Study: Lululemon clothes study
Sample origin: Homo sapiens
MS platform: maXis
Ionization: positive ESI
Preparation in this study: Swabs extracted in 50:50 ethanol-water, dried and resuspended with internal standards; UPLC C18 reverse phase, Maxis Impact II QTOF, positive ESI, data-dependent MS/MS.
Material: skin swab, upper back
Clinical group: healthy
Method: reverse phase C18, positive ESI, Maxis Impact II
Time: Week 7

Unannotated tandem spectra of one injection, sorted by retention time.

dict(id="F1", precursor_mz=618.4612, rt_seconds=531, MZ=np.array([99.080, 101.095, 115.076, 115.113, 117.091, 118.093, 173.155, 174.159, 175.133, 176.135, 231.196, 232.184, 233.174, 234.180, 273.209, 290.727, 349.259, 407.303]), ab=np.array([39, 37, 36, 79, 78, 23, 100, 32, 91, 19, 37, 22, 85, 22, 19, 19, 23, 32]))

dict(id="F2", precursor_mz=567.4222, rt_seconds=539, MZ=np.array([99.077, 107.124, 115.075, 115.112, 116.117, 117.091, 119.099, 173.154, 175.134, 176.139, 233.174, 234.173, 282.286, 309.327, 310.308, 328.342, 331.250, 349.257]), ab=np.array([16, 16, 31, 56, 22, 100, 22, 35, 93, 16, 51, 23, 15, 17, 15, 15, 16, 28]))

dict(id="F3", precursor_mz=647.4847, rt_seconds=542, MZ=np.array([77.062, 101.096, 115.112, 117.092, 173.127, 173.154, 175.132, 193.142, 217.142, 231.196, 233.174, 249.208, 291.215, 292.223, 309.219, 365.206, 589.735, 629.078]), ab=np.array([22, 24, 100, 88, 19, 88, 45, 18, 17, 51, 47, 32, 29, 17, 17, 20, 18, 18]))

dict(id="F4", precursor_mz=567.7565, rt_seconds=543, MZ=np.array([99.078, 101.097, 115.075, 115.113, 117.093, 118.094, 119.097, 135.104, 173.155, 174.142, 175.135, 233.175, 233.215, 233.878, 234.262, 282.281, 407.301, 465.356]), ab=np.array([23, 21, 28, 43, 80, 16, 18, 19, 17, 17, 100, 47, 17, 18, 15, 17, 18, 16]))

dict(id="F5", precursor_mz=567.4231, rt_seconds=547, MZ=np.array([99.082, 115.075, 115.110, 117.092, 157.120, 173.153, 174.159, 175.133, 231.191, 232.199, 233.138, 233.176, 234.175, 291.216, 292.237, 349.260, 367.262, 407.301]), ab=np.array([11, 12, 45, 100, 22, 32, 21, 81, 11, 10, 11, 77, 17, 30, 12, 15, 19, 17]))

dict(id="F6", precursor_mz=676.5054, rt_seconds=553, MZ=np.array([101.085, 115.063, 115.112, 117.092, 117.119, 135.096, 173.156, 175.133, 176.139, 191.165, 231.191, 233.184, 273.216, 284.801, 349.248, 367.262, 396.017, 408.308]), ab=np.array([33, 25, 44, 71, 31, 25, 100, 44, 25, 27, 33, 28, 25, 24, 28, 23, 26, 34]))

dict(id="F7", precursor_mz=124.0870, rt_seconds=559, MZ=np.array([123.090, 124.037, 124.087, 124.164]), ab=np.array([15, 13, 100, 6]))

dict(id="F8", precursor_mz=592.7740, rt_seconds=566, MZ=np.array([81.030, 99.084, 100.083, 115.075, 115.114, 117.090, 173.153, 175.131, 215.155, 233.174, 235.162, 264.182, 291.221, 314.220, 367.290, 545.362, 589.741, 589.979]), ab=np.array([15, 14, 15, 23, 32, 77, 100, 42, 17, 37, 14, 18, 30, 13, 14, 13, 15, 14]))

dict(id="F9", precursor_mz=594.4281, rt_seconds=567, MZ=np.array([81.033, 81.960, 102.921, 115.078, 115.116, 117.092, 173.157, 175.134, 232.212, 233.179, 249.208, 291.222, 311.222, 349.270, 407.303, 429.287, 503.877, 546.396]), ab=np.array([17, 14, 17, 15, 61, 67, 52, 100, 14, 56, 14, 15, 14, 16, 31, 17, 17, 14]))

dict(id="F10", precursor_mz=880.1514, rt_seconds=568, MZ=np.array([87.050, 101.099, 115.080, 115.115, 117.095, 157.129, 173.160, 174.162, 175.137, 231.202, 232.200, 233.182, 234.185, 289.244, 291.227, 349.268, 523.389, 581.445]), ab=np.array([7, 14, 18, 38, 68, 19, 100, 31, 68, 26, 9, 44, 8, 9, 16, 14, 10, 7]))

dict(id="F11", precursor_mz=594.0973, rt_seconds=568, MZ=np.array([99.100, 115.114, 117.093, 159.144, 166.131, 173.156, 174.149, 175.140, 192.177, 214.157, 233.178, 273.202, 291.222, 311.236, 349.272, 367.277, 371.248, 407.311]), ab=np.array([16, 100, 87, 25, 16, 47, 15, 97, 18, 21, 94, 16, 32, 16, 20, 19, 28, 21]))

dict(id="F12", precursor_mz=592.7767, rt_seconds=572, MZ=np.array([81.034, 115.118, 117.099, 118.102, 157.136, 159.146, 173.166, 175.147, 197.127, 231.213, 233.190, 234.198, 249.225, 255.172, 289.260, 349.279, 350.303, 590.114]), ab=np.array([28, 28, 100, 11, 11, 18, 42, 53, 10, 10, 37, 11, 14, 19, 14, 16, 11, 11]))

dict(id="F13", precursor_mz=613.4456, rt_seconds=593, MZ=np.array([99.110, 115.152, 117.132, 117.149, 118.134, 173.214, 174.219, 175.195, 185.195, 215.237, 233.255, 262.287, 289.336, 290.301, 313.317, 350.390, 429.423, 611.640]), ab=np.array([30, 74, 60, 29, 26, 68, 30, 100, 19, 16, 81, 22, 19, 18, 18, 17, 26, 24]))

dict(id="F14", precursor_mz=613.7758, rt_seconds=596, MZ=np.array([81.047, 100.066, 101.114, 115.096, 115.133, 117.113, 118.116, 173.185, 174.187, 175.164, 231.245, 232.245, 233.219, 251.230, 291.271, 307.273, 407.376, 612.040]), ab=np.array([14, 13, 29, 24, 72, 100, 21, 67, 19, 55, 13, 15, 46, 21, 47, 13, 15, 33]))

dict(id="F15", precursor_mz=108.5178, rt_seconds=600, MZ=np.array([89.964, 90.946, 92.949, 96.007, 97.031, 97.990, 107.013]), ab=np.array([62, 95, 60, 36, 100, 88, 43]))

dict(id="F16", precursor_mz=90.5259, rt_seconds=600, MZ=np.array([79.019, 88.022]), ab=np.array([64, 100]))
